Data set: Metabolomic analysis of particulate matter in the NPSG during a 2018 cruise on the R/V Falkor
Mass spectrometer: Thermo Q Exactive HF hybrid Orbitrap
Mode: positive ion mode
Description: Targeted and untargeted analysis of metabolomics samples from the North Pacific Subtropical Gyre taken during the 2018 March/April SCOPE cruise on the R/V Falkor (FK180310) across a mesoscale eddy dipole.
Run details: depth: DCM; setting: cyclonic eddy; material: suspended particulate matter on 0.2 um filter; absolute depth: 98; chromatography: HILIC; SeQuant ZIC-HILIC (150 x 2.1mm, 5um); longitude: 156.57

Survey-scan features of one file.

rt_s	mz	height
57	198.113	4.7e4
57	383.246	4.2e4
58	119.069	4.6e4
59	284.149	5.8e4
61	202.108	6.2e4
61	379.216	5.0e4
63	87.056	4.4e4
63	173.117	4.2e4
67	394.208	5.6e4
68	349.206	4.9e4
68	423.278	4.2e4
69	362.181	5.4e4
70	161.133	5.9e4
70	436.291	5.6e4
70	340.197	5.5e4
70	216.160	4.6e4
71	315.301	5.8e4
71	482.297	5.3e4
71	140.107	5.1e4
71	244.118	5.0e4
73	140.079	5.3e4
73	203.092	4.9e4
74	232.118	6.0e4
75	230.175	4.4e4
76	117.103	5.4e4
76	142.123	4.8e4
76	406.208	4.7e4
77	124.044	5.0e4
78	289.165	6.6e4
78	218.102	5.2e4
78	138.055	4.8e4
79	214.107	5.4e4
80	126.092	5.3e4
80	110.105	5.1e4
81	263.169	4.1e4
82	329.196	6.4e4
82	187.144	6.1e4
82	105.045	4.5e4
83	140.107	5.9e4
83	243.207	5.4e4
83	157.122	4.9e4
83	480.281	4.6e4
83	347.227	4.5e4
83	184.097	4.4e4
84	265.143	5.4e4
85	373.094	5.9e4
85	311.147	5.8e4
85	172.116	4.8e4
86	203.092	5.2e4
86	295.153	5.0e4
86	359.207	4.8e4
87	283.283	6.4e4
87	339.180	5.0e4
87	492.281	4.1e4
88	259.154	4.8e4
88	399.200	4.7e4
89	285.030	6.8e4
90	212.136	5.0e4
90	253.105	4.5e4
90	126.092	4.4e4
90	193.086	4.3e4
91	336.326	4.5e4
92	325.237	7.7e4
92	251.985	4.5e4
92	137.133	4.5e4
93	432.238	1.1e5
93	415.211	9.4e4
93	330.264	9.2e4
93	280.158	8.1e4
93	460.270	7.1e4
93	344.243	6.9e4
93	273.170	6.0e4
93	362.181	5.8e4
93	385.184	5.6e4
93	352.248	5.6e4
94	406.340	1.3e5
94	265.179	6.6e4
95	140.082	1.6e5
95	152.082	8.7e4
95	139.086	5.9e4
95	87.056	5.4e4
95	323.186	5.1e4
96	378.309	2.0e5
96	311.185	1.2e5
96	339.254	1.0e5
96	377.303	1.0e5
96	267.196	9.5e4
96	269.211	9.3e4
96	383.264	8.4e4
96	422.335	8.4e4
96	277.179	7.5e4
96	279.158	5.8e4
97	239.128	1.9e5
97	163.075	1.2e5
97	249.185	7.8e4
97	302.233	7.5e4
97	249.148	7.0e4
97	281.174	6.2e4
97	338.237	6.1e4
97	324.255	6.0e4
